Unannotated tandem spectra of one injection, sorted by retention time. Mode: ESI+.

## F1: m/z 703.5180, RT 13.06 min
mz 691.559 intens 54 | mz 678.786 intens 100 | mz 670.448 intens 49 | mz 668.508 intens 22 | mz 662.974 intens 59 |
mz 659.333 intens 27 | mz 651.005 intens 26 | mz 650.439 intens 50 | mz 648.337 intens 28 | mz 640.531 intens 23 |
mz 635.398 intens 39 | mz 575.290 intens 23 | mz 563.545 intens 72 | mz 563.506 intens 100 | mz 563.486 intens 37 |
mz 563.387 intens 29 | mz 517.399 intens 41 | mz 496.843 intens 22 | mz 447.322 intens 36 | mz 353.108 intens 37 |
mz 335.011 intens 31 | mz 308.882 intens 27 | mz 244.167 intens 23 | mz 227.200 intens 28 | mz 175.136 intens 37 |
mz 89.062 intens 25

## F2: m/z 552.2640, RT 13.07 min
mz 544.093 intens 23 | mz 542.501 intens 16 | mz 535.506 intens 14 | mz 535.444 intens 14 | mz 517.477 intens 23 |
mz 515.424 intens 14 | mz 512.289 intens 16 | mz 509.294 intens 38 | mz 493.478 intens 20 | mz 479.370 intens 18 |
mz 473.331 intens 31 | mz 441.692 intens 36 | mz 396.222 intens 14 | mz 389.251 intens 15 | mz 326.026 intens 15 |
mz 303.117 intens 18 | mz 283.179 intens 16 | mz 279.280 intens 22 | mz 252.201 intens 15 | mz 239.166 intens 43 |
mz 188.021 intens 14 | mz 177.117 intens 35 | mz 177.110 intens 31 | mz 169.210 intens 17 | mz 169.193 intens 16 |
mz 133.088 intens 100 | mz 127.144 intens 17 | mz 116.083 intens 25 | mz 115.077 intens 14 | mz 113.130 intens 17 |
mz 97.106 intens 28 | mz 89.062 intens 65 | mz 87.045 intens 14

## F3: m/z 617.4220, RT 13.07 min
mz 599.510 intens 30 | mz 599.454 intens 20 | mz 594.711 intens 41 | mz 587.954 intens 28 | mz 583.504 intens 25 |
mz 575.884 intens 48 | mz 573.942 intens 26 | mz 571.468 intens 19 | mz 568.409 intens 50 | mz 567.060 intens 100 |
mz 563.381 intens 30 | mz 561.193 intens 20 | mz 560.412 intens 20 | mz 559.292 intens 80 | mz 547.371 intens 20 |
mz 539.317 intens 30 | mz 526.471 intens 20 | mz 521.298 intens 20 | mz 485.316 intens 24 | mz 449.265 intens 21 |
mz 423.230 intens 22 | mz 389.262 intens 25 | mz 375.226 intens 22 | mz 372.221 intens 31 | mz 329.101 intens 32 |
mz 320.891 intens 20 | mz 278.229 intens 20 | mz 181.125 intens 20 | mz 117.097 intens 42 | mz 95.052 intens 23 |
mz 59.053 intens 22

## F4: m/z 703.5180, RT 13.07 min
mz 693.181 intens 75 | mz 685.535 intens 66 | mz 685.497 intens 25 | mz 679.465 intens 29 | mz 679.425 intens 25 |
mz 676.451 intens 24 | mz 669.510 intens 26 | mz 644.458 intens 25 | mz 618.471 intens 30 | mz 571.375 intens 28 |
mz 563.518 intens 34 | mz 563.493 intens 100 | mz 563.384 intens 25 | mz 514.462 intens 24 | mz 498.132 intens 24 |
mz 421.677 intens 50 | mz 421.094 intens 41 | mz 415.190 intens 24 | mz 411.268 intens 27 | mz 386.279 intens 26 |
mz 371.228 intens 26 | mz 325.125 intens 33 | mz 309.295 intens 28 | mz 305.775 intens 24 | mz 290.123 intens 24 |
mz 279.107 intens 24 | mz 266.111 intens 36 | mz 243.164 intens 33 | mz 201.130 intens 27 | mz 173.136 intens 24 |
mz 149.114 intens 32 | mz 117.095 intens 59

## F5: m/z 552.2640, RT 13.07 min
mz 552.257 intens 19 | mz 535.469 intens 18 | mz 525.354 intens 25 | mz 511.293 intens 21 | mz 504.434 intens 27 |
mz 473.322 intens 14 | mz 471.976 intens 14 | mz 448.913 intens 14 | mz 424.304 intens 14 | mz 389.257 intens 39 |
mz 353.335 intens 14 | mz 344.199 intens 23 | mz 342.352 intens 57 | mz 339.164 intens 14 | mz 297.248 intens 14 |
mz 285.281 intens 67 | mz 283.173 intens 32 | mz 281.299 intens 23 | mz 275.181 intens 17 | mz 257.193 intens 14 |
mz 229.069 intens 45 | mz 204.154 intens 17 | mz 178.115 intens 17 | mz 177.114 intens 38 | mz 175.098 intens 21 |
mz 165.095 intens 15 | mz 133.084 intens 100 | mz 103.078 intens 15 | mz 101.101 intens 18 | mz 89.058 intens 80 |
mz 85.103 intens 18 | mz 81.029 intens 14 | mz 71.084 intens 14

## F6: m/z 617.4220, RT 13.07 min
mz 599.517 intens 100 | mz 596.059 intens 70 | mz 574.403 intens 70 | mz 571.203 intens 44 | mz 555.448 intens 36 |
mz 541.471 intens 36 | mz 469.797 intens 48 | mz 447.326 intens 59 | mz 389.252 intens 56 | mz 315.195 intens 47 |
mz 285.995 intens 44 | mz 273.128 intens 44 | mz 265.180 intens 42 | mz 237.192 intens 53 | mz 175.134 intens 63 |
mz 167.139 intens 41 | mz 157.102 intens 55 | mz 149.036 intens 56 | mz 131.085 intens 38 | mz 99.018 intens 77 |
mz 95.088 intens 53

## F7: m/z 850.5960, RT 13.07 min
mz 850.598 intens 100 | mz 842.562 intens 16 | mz 822.532 intens 15 | mz 817.542 intens 12 | mz 817.020 intens 13 |
mz 816.568 intens 18 | mz 808.503 intens 10 | mz 769.961 intens 9 | mz 727.699 intens 10 | mz 724.509 intens 12 |
mz 719.508 intens 10 | mz 719.103 intens 11 | mz 708.455 intens 11 | mz 707.842 intens 10 | mz 667.120 intens 11 |
mz 664.443 intens 10 | mz 592.354 intens 9 | mz 522.358 intens 11 | mz 476.358 intens 10 | mz 454.102 intens 14 |
mz 440.287 intens 16 | mz 417.244 intens 10 | mz 371.240 intens 15 | mz 303.123 intens 11 | mz 244.174 intens 15 |
mz 244.161 intens 20 | mz 215.140 intens 9 | mz 214.145 intens 15 | mz 207.145 intens 19 | mz 147.064 intens 9 |
mz 117.095 intens 22 | mz 117.089 intens 11 | mz 115.073 intens 9

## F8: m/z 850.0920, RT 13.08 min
mz 850.104 intens 100 | mz 823.570 intens 7 | mz 817.064 intens 7 | mz 804.495 intens 7 | mz 787.581 intens 7 |
mz 713.732 intens 9 | mz 697.821 intens 9 | mz 607.382 intens 10 | mz 601.122 intens 7 | mz 599.432 intens 12 |
mz 577.526 intens 7 | mz 532.376 intens 9 | mz 501.337 intens 7 | mz 480.290 intens 7 | mz 465.354 intens 7 |
mz 451.222 intens 8 | mz 385.356 intens 7 | mz 383.233 intens 9 | mz 316.216 intens 7 | mz 273.190 intens 11 |
mz 237.156 intens 8 | mz 216.142 intens 9 | mz 202.126 intens 7 | mz 199.076 intens 8 | mz 157.116 intens 10 |
mz 117.091 intens 19 | mz 117.057 intens 8 | mz 116.978 intens 10 | mz 115.072 intens 10 | mz 99.080 intens 7 |
mz 59.050 intens 10

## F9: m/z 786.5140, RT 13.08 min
mz 786.508 intens 100 | mz 773.299 intens 2 | mz 768.344 intens 3 | mz 744.440 intens 2 | mz 737.481 intens 6 |
mz 699.473 intens 4 | mz 688.429 intens 2 | mz 684.363 intens 3 | mz 671.470 intens 2 | mz 661.350 intens 3 |
mz 654.276 intens 3 | mz 577.466 intens 2 | mz 564.436 intens 2 | mz 524.397 intens 2 | mz 443.308 intens 3 |
mz 440.275 intens 4 | mz 440.187 intens 2 | mz 381.220 intens 2 | mz 372.749 intens 6 | mz 362.239 intens 3 |
mz 299.303 intens 3 | mz 233.177 intens 2 | mz 229.231 intens 3 | mz 229.220 intens 10 | mz 175.141 intens 4 |
mz 153.162 intens 2 | mz 145.119 intens 3

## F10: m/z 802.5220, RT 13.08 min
mz 802.525 intens 100 | mz 785.396 intens 2 | mz 761.401 intens 6 | mz 740.633 intens 2 | mz 737.481 intens 2 |
mz 714.520 intens 3 | mz 709.481 intens 3 | mz 700.438 intens 5 | mz 669.384 intens 3 | mz 619.181 intens 3 |
mz 596.246 intens 3 | mz 589.419 intens 2 | mz 581.409 intens 2 | mz 552.796 intens 3 | mz 431.703 intens 2 |
mz 408.769 intens 4 | mz 348.890 intens 4 | mz 348.214 intens 4 | mz 297.195 intens 4 | mz 263.196 intens 3 |
mz 228.799 intens 3 | mz 221.046 intens 2 | mz 175.132 intens 6 | mz 173.118 intens 4 | mz 163.139 intens 3 |
mz 117.087 intens 3 | mz 59.048 intens 3

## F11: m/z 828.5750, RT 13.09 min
mz 828.579 intens 100 | mz 794.524 intens 27 | mz 793.506 intens 17 | mz 782.375 intens 18 | mz 764.378 intens 21 |
mz 726.738 intens 20 | mz 699.946 intens 51 | mz 699.462 intens 35 | mz 674.771 intens 23 | mz 637.588 intens 25 |
mz 636.945 intens 25 | mz 636.401 intens 26 | mz 621.400 intens 16 | mz 561.352 intens 17 | mz 554.376 intens 22 |
mz 550.696 intens 19 | mz 547.272 intens 17 | mz 543.492 intens 32 | mz 535.356 intens 17 | mz 494.354 intens 23 |
mz 485.842 intens 38 | mz 360.735 intens 22 | mz 310.202 intens 22 | mz 309.163 intens 20 | mz 302.190 intens 44 |
mz 280.182 intens 29 | mz 193.118 intens 21 | mz 187.130 intens 18 | mz 175.133 intens 50 | mz 151.084 intens 23 |
mz 139.099 intens 18 | mz 136.100 intens 23 | mz 117.094 intens 17 | mz 100.089 intens 32 | mz 59.049 intens 25

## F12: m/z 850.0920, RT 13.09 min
mz 828.077 intens 36 | mz 823.529 intens 62 | mz 816.569 intens 96 | mz 816.540 intens 50 | mz 813.651 intens 47 |
mz 752.560 intens 78 | mz 748.557 intens 39 | mz 734.589 intens 99 | mz 728.483 intens 36 | mz 636.391 intens 47 |
mz 619.420 intens 36 | mz 582.418 intens 44 | mz 553.816 intens 62 | mz 547.659 intens 46 | mz 496.321 intens 85 |
mz 466.339 intens 38 | mz 323.226 intens 39 | mz 274.168 intens 38 | mz 272.100 intens 36 | mz 233.172 intens 46 |
mz 187.119 intens 79 | mz 175.129 intens 62 | mz 157.120 intens 44 | mz 157.097 intens 36 | mz 117.095 intens 35 |
mz 116.090 intens 100 | mz 101.064 intens 33 | mz 100.113 intens 38

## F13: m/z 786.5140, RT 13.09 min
mz 786.524 intens 100 | mz 779.267 intens 2 | mz 749.158 intens 2 | mz 744.986 intens 2 | mz 743.963 intens 2 |
mz 730.332 intens 2 | mz 729.251 intens 2 | mz 686.424 intens 2 | mz 657.398 intens 2 | mz 613.323 intens 2 |
mz 600.406 intens 3 | mz 559.288 intens 2 | mz 485.446 intens 6 | mz 467.787 intens 4 | mz 346.101 intens 2 |
mz 319.186 intens 2 | mz 313.310 intens 2 | mz 288.260 intens 3 | mz 275.161 intens 2 | mz 243.119 intens 2 |
mz 236.101 intens 2 | mz 216.140 intens 2 | mz 171.175 intens 2 | mz 143.065 intens 4 | mz 118.097 intens 2 |
mz 116.082 intens 2 | mz 81.070 intens 2

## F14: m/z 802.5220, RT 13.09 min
mz 802.521 intens 100 | mz 767.537 intens 3 | mz 710.504 intens 3 | mz 680.198 intens 3 | mz 674.491 intens 5 |
mz 645.419 intens 4 | mz 644.600 intens 4 | mz 642.441 intens 8 | mz 579.366 intens 5 | mz 568.455 intens 8 |
mz 567.888 intens 3 | mz 559.680 intens 3 | mz 550.054 intens 4 | mz 511.751 intens 3 | mz 483.373 intens 6 |
mz 451.328 intens 3 | mz 429.207 intens 5 | mz 402.167 intens 3 | mz 399.225 intens 3 | mz 383.320 intens 3 |
mz 345.311 intens 3 | mz 307.241 intens 3 | mz 277.197 intens 3 | mz 276.191 intens 3 | mz 233.182 intens 6 |
mz 175.133 intens 7 | mz 173.115 intens 4 | mz 157.117 intens 3 | mz 117.103 intens 9 | mz 117.053 intens 3 |
mz 100.094 intens 6

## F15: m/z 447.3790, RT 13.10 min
mz 447.381 intens 41 | mz 430.399 intens 34 | mz 407.305 intens 31 | mz 406.335 intens 50 | mz 405.331 intens 34 |
mz 401.223 intens 41 | mz 391.127 intens 36 | mz 365.108 intens 34 | mz 347.179 intens 41 | mz 344.011 intens 31 |
mz 329.165 intens 33 | mz 316.166 intens 34 | mz 315.302 intens 33 | mz 294.315 intens 33 | mz 274.147 intens 33 |
mz 263.228 intens 34 | mz 235.121 intens 34 | mz 230.198 intens 31 | mz 216.170 intens 31 | mz 208.132 intens 34 |
mz 195.181 intens 52 | mz 188.991 intens 43 | mz 185.154 intens 41 | mz 151.088 intens 34 | mz 149.027 intens 31 |
mz 138.963 intens 41 | mz 137.097 intens 31 | mz 135.117 intens 43 | mz 133.083 intens 100 | mz 123.113 intens 34 |
mz 111.126 intens 69 | mz 99.114 intens 33 | mz 89.064 intens 33 | mz 89.057 intens 79 | mz 85.108 intens 33 |
mz 71.088 intens 91

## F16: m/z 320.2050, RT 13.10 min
mz 305.123 intens 25 | mz 281.053 intens 10 | mz 280.100 intens 30 | mz 279.209 intens 12 | mz 279.101 intens 100 |
mz 249.183 intens 10 | mz 232.152 intens 9 | mz 230.114 intens 11 | mz 220.119 intens 10 | mz 204.094 intens 10 |
mz 201.043 intens 12 | mz 179.171 intens 15 | mz 176.998 intens 11 | mz 173.054 intens 15 | mz 163.047 intens 10 |
mz 161.118 intens 13 | mz 157.096 intens 13 | mz 150.137 intens 10 | mz 135.098 intens 13 | mz 122.998 intens 10 |
mz 121.097 intens 10 | mz 109.103 intens 9

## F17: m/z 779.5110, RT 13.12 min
mz 779.513 intens 100 | mz 770.991 intens 1 | mz 753.998 intens 1 | mz 750.489 intens 2 | mz 717.508 intens 2 |
mz 709.470 intens 1 | mz 707.484 intens 2 | mz 697.424 intens 2 | mz 695.512 intens 1 | mz 691.493 intens 1 |
mz 685.406 intens 1 | mz 666.076 intens 2 | mz 651.469 intens 1 | mz 648.862 intens 2 | mz 642.677 intens 2 |
mz 633.419 intens 2 | mz 617.927 intens 2 | mz 576.518 intens 1 | mz 576.350 intens 1 | mz 572.458 intens 1 |
mz 562.340 intens 2 | mz 552.030 intens 3 | mz 512.312 intens 1 | mz 509.008 intens 2 | mz 489.496 intens 1 |
mz 307.212 intens 2 | mz 305.217 intens 2 | mz 301.097 intens 2 | mz 281.249 intens 3 | mz 278.103 intens 3 |
mz 131.069 intens 2 | mz 83.053 intens 2 | mz 81.071 intens 1

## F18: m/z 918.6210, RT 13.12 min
mz 918.611 intens 100 | mz 916.969 intens 2 | mz 902.073 intens 3 | mz 879.896 intens 3 | mz 876.541 intens 3 |
mz 847.535 intens 4 | mz 843.535 intens 9 | mz 776.966 intens 2 | mz 722.138 intens 2 | mz 720.502 intens 3 |
mz 709.867 intens 3 | mz 704.659 intens 3 | mz 700.464 intens 3 | mz 700.097 intens 3 | mz 700.003 intens 4 |
mz 602.893 intens 3 | mz 586.839 intens 3 | mz 573.722 intens 4 | mz 573.472 intens 2 | mz 478.414 intens 2 |
mz 402.028 intens 3 | mz 357.344 intens 2 | mz 355.115 intens 6 | mz 331.205 intens 2 | mz 253.116 intens 2 |
mz 244.161 intens 4 | mz 217.195 intens 3 | mz 207.034 intens 2 | mz 160.038 intens 3 | mz 117.091 intens 3 |
mz 101.109 intens 2 | mz 87.043 intens 2 | mz 59.051 intens 3

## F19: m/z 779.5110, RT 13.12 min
mz 779.511 intens 100 | mz 730.444 intens 4 | mz 697.261 intens 4 | mz 694.503 intens 4 | mz 694.433 intens 3 |
mz 693.451 intens 2 | mz 689.131 intens 2 | mz 687.700 intens 3 | mz 639.482 intens 3 | mz 630.363 intens 2 |
mz 620.064 intens 2 | mz 602.387 intens 5 | mz 559.485 intens 3 | mz 524.421 intens 2 | mz 495.088 intens 2 |
mz 482.809 intens 5 | mz 466.222 intens 2 | mz 458.308 intens 3 | mz 443.098 intens 3 | mz 432.265 intens 2 |
mz 403.228 intens 2 | mz 394.181 intens 2 | mz 382.328 intens 2 | mz 314.746 intens 2 | mz 277.222 intens 6 |
mz 263.831 intens 4 | mz 223.164 intens 2 | mz 213.000 intens 2 | mz 197.123 intens 2 | mz 186.119 intens 3 |
mz 175.130 intens 5 | mz 111.116 intens 2 | mz 101.094 intens 2

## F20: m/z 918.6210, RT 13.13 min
mz 903.166 intens 33 | mz 872.641 intens 53 | mz 862.309 intens 31 | mz 842.680 intens 34 | mz 830.469 intens 38 |
mz 825.012 intens 67 | mz 807.489 intens 45 | mz 803.506 intens 31 | mz 789.352 intens 53 | mz 782.177 intens 97 |
mz 767.139 intens 33 | mz 749.683 intens 40 | mz 712.798 intens 41 | mz 691.547 intens 33 | mz 690.510 intens 33 |
mz 689.118 intens 36 | mz 678.787 intens 47 | mz 657.458 intens 60 | mz 649.428 intens 41 | mz 617.368 intens 33 |
mz 615.536 intens 62 | mz 609.320 intens 34 | mz 597.954 intens 85 | mz 467.267 intens 41 | mz 350.268 intens 31 |
mz 334.743 intens 100 | mz 301.242 intens 33 | mz 233.183 intens 78 | mz 221.088 intens 33 | mz 221.078 intens 34 |
mz 183.118 intens 81

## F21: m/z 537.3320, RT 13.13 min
mz 534.213 intens 64 | mz 527.194 intens 51 | mz 520.502 intens 59 | mz 519.346 intens 85 | mz 501.347 intens 49 |
mz 499.381 intens 59 | mz 497.374 intens 85 | mz 497.314 intens 77 | mz 493.264 intens 56 | mz 478.465 intens 51 |
mz 458.352 intens 54 | mz 457.428 intens 54 | mz 427.215 intens 51 | mz 385.257 intens 46 | mz 372.250 intens 46 |
mz 347.147 intens 72 | mz 292.308 intens 49 | mz 268.261 intens 67 | mz 265.806 intens 62 | mz 263.176 intens 46 |
mz 256.265 intens 46 | mz 242.268 intens 100 | mz 238.138 intens 46 | mz 198.112 intens 46 | mz 161.064 intens 67 |
mz 152.074 intens 49 | mz 135.122 intens 79

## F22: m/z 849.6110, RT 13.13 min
mz 817.042 intens 36 | mz 806.160 intens 33 | mz 768.999 intens 70 | mz 767.575 intens 37 | mz 728.449 intens 37 |
mz 699.980 intens 36 | mz 659.633 intens 36 | mz 656.385 intens 45 | mz 655.682 intens 31 | mz 620.818 intens 60 |
mz 505.329 intens 33 | mz 455.300 intens 31 | mz 454.206 intens 51 | mz 423.220 intens 30 | mz 401.296 intens 51 |
mz 397.765 intens 55 | mz 347.164 intens 33 | mz 319.087 intens 100 | mz 307.182 intens 54 | mz 294.212 intens 36 |
mz 238.149 intens 30 | mz 232.125 intens 58 | mz 213.141 intens 30 | mz 175.133 intens 72 | mz 159.122 intens 30 |
mz 99.010 intens 36

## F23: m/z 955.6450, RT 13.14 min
mz 955.654 intens 100 | mz 938.512 intens 4 | mz 937.603 intens 3 | mz 937.573 intens 3 | mz 928.575 intens 3 |
mz 909.480 intens 3 | mz 875.030 intens 3 | mz 871.445 intens 3 | mz 849.607 intens 3 | mz 828.554 intens 3 |
mz 824.612 intens 8 | mz 821.846 intens 4 | mz 787.625 intens 5 | mz 770.425 intens 3 | mz 748.014 intens 4 |
mz 723.303 intens 4 | mz 704.345 intens 3 | mz 699.996 intens 5 | mz 674.087 intens 3 | mz 659.079 intens 4 |
mz 636.529 intens 6 | mz 632.138 intens 3 | mz 626.015 intens 4 | mz 559.290 intens 5 | mz 488.209 intens 5 |
mz 456.501 intens 3 | mz 413.130 intens 3 | mz 372.241 intens 4 | mz 364.251 intens 6 | mz 291.173 intens 3 |
mz 285.242 intens 3 | mz 87.043 intens 3

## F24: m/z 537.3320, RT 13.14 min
mz 527.917 intens 46 | mz 520.402 intens 36 | mz 519.555 intens 30 | mz 501.457 intens 36 | mz 500.404 intens 30 |
mz 458.353 intens 29 | mz 457.355 intens 100 | mz 457.339 intens 53 | mz 439.372 intens 37 | mz 432.934 intens 55 |
mz 419.447 intens 28 | mz 389.298 intens 28 | mz 372.232 intens 36 | mz 346.724 intens 34 | mz 299.203 intens 34 |
mz 281.051 intens 32 | mz 269.029 intens 30 | mz 259.295 intens 33 | mz 253.175 intens 30 | mz 222.106 intens 41 |
mz 208.896 intens 28 | mz 187.153 intens 36 | mz 177.104 intens 28 | mz 153.016 intens 33 | mz 122.065 intens 29 |
mz 121.105 intens 41 | mz 109.101 intens 37 | mz 95.086 intens 32

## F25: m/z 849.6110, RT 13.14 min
mz 849.615 intens 100 | mz 833.138 intens 5 | mz 832.637 intens 14 | mz 817.035 intens 6 | mz 816.552 intens 5 |
mz 814.620 intens 5 | mz 764.016 intens 8 | mz 706.396 intens 6 | mz 630.088 intens 5 | mz 612.367 intens 5 |
mz 608.405 intens 5 | mz 596.182 intens 10 | mz 519.096 intens 8 | mz 497.359 intens 5 | mz 466.344 intens 5 |
mz 432.406 intens 5 | mz 403.226 intens 6 | mz 392.433 intens 5 | mz 389.371 intens 6 | mz 375.199 intens 5 |
mz 327.219 intens 11 | mz 243.157 intens 10 | mz 241.117 intens 8 | mz 234.179 intens 8 | mz 208.117 intens 8 |
mz 175.137 intens 16 | mz 173.115 intens 5 | mz 159.141 intens 9 | mz 157.123 intens 5 | mz 115.076 intens 5 |
mz 113.060 intens 6

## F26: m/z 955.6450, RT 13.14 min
mz 955.639 intens 100 | mz 939.639 intens 1 | mz 904.164 intens 2 | mz 899.233 intens 2 | mz 891.937 intens 1 |
mz 874.948 intens 1 | mz 872.229 intens 1 | mz 869.088 intens 6 | mz 856.576 intens 1 | mz 856.022 intens 1 |
mz 834.962 intens 2 | mz 824.070 intens 2 | mz 752.315 intens 1 | mz 746.484 intens 2 | mz 725.477 intens 2 |
mz 704.823 intens 1 | mz 678.332 intens 1 | mz 582.690 intens 1 | mz 531.187 intens 2 | mz 529.864 intens 2 |
mz 523.364 intens 1 | mz 511.271 intens 2 | mz 495.303 intens 1 | mz 283.270 intens 1 | mz 224.177 intens 2 |
mz 185.081 intens 1 | mz 159.140 intens 1

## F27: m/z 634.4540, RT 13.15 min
mz 634.445 intens 100 | mz 620.403 intens 24 | mz 615.386 intens 60 | mz 604.430 intens 25 | mz 598.498 intens 41 |
mz 577.417 intens 28 | mz 574.478 intens 29 | mz 544.427 intens 31 | mz 540.582 intens 28 | mz 488.537 intens 25 |
mz 429.373 intens 24 | mz 429.303 intens 25 | mz 371.086 intens 42 | mz 308.256 intens 69 | mz 241.191 intens 39 |
mz 239.152 intens 37 | mz 238.138 intens 24 | mz 233.176 intens 40 | mz 220.819 intens 24 | mz 215.152 intens 27 |
mz 213.193 intens 28 | mz 190.138 intens 27 | mz 174.074 intens 28 | mz 159.134 intens 23 | mz 157.127 intens 43 |
mz 157.118 intens 43 | mz 133.098 intens 28 | mz 115.074 intens 30 | mz 99.089 intens 25

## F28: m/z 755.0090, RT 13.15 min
mz 732.463 intens 24 | mz 721.564 intens 20 | mz 677.457 intens 25 | mz 657.380 intens 27 | mz 651.369 intens 33 |
mz 644.391 intens 23 | mz 616.441 intens 25 | mz 591.972 intens 23 | mz 569.368 intens 33 | mz 508.349 intens 27 |
mz 484.704 intens 22 | mz 401.112 intens 23 | mz 373.324 intens 34 | mz 285.289 intens 33 | mz 282.205 intens 27 |
mz 275.182 intens 41 | mz 265.110 intens 31 | mz 255.153 intens 20 | mz 249.167 intens 21 | mz 244.170 intens 38 |
mz 236.166 intens 49 | mz 236.148 intens 69 | mz 207.130 intens 20 | mz 192.008 intens 23 | mz 175.130 intens 21 |
mz 159.128 intens 22 | mz 135.070 intens 22 | mz 101.067 intens 51 | mz 101.059 intens 100 | mz 73.067 intens 22

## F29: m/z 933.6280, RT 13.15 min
mz 933.627 intens 100 | mz 924.597 intens 1 | mz 917.441 intens 1 | mz 892.953 intens 1 | mz 888.110 intens 1 |
mz 865.870 intens 1 | mz 746.670 intens 1 | mz 713.147 intens 1 | mz 700.900 intens 1 | mz 699.954 intens 1 |
mz 699.474 intens 1 | mz 683.452 intens 2 | mz 681.537 intens 2 | mz 614.295 intens 2 | mz 608.694 intens 1 |
mz 579.359 intens 1 | mz 514.367 intens 2 | mz 509.156 intens 1 | mz 505.717 intens 1 | mz 498.040 intens 1 |
mz 470.316 intens 1 | mz 442.823 intens 1 | mz 343.244 intens 1 | mz 308.141 intens 1 | mz 233.173 intens 1 |
mz 215.139 intens 2 | mz 197.230 intens 2

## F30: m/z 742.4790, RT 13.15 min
mz 742.487 intens 100 | mz 740.888 intens 1 | mz 731.675 intens 2 | mz 730.020 intens 2 | mz 724.574 intens 2 |
mz 719.969 intens 2 | mz 715.933 intens 2 | mz 707.496 intens 1 | mz 706.458 intens 3 | mz 700.999 intens 3 |
mz 700.470 intens 2 | mz 699.973 intens 13 | mz 699.479 intens 3 | mz 690.520 intens 1 | mz 643.213 intens 2 |
mz 624.996 intens 3 | mz 601.517 intens 3 | mz 599.508 intens 1 | mz 592.201 intens 3 | mz 559.305 intens 1 |
mz 509.471 intens 2 | mz 464.353 intens 2 | mz 416.987 intens 2 | mz 339.211 intens 2 | mz 306.168 intens 2 |
mz 288.144 intens 2 | mz 244.189 intens 1 | mz 241.258 intens 2 | mz 227.230 intens 2 | mz 227.204 intens 2 |
mz 221.141 intens 3 | mz 206.144 intens 1 | mz 197.129 intens 2 | mz 109.104 intens 2 | mz 59.053 intens 2

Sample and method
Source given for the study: cover crops
Preparation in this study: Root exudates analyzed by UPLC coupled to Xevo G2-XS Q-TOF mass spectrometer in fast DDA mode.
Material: root exudate
Title: CoverCrop RootExudates LCMS/MS DDA
Repository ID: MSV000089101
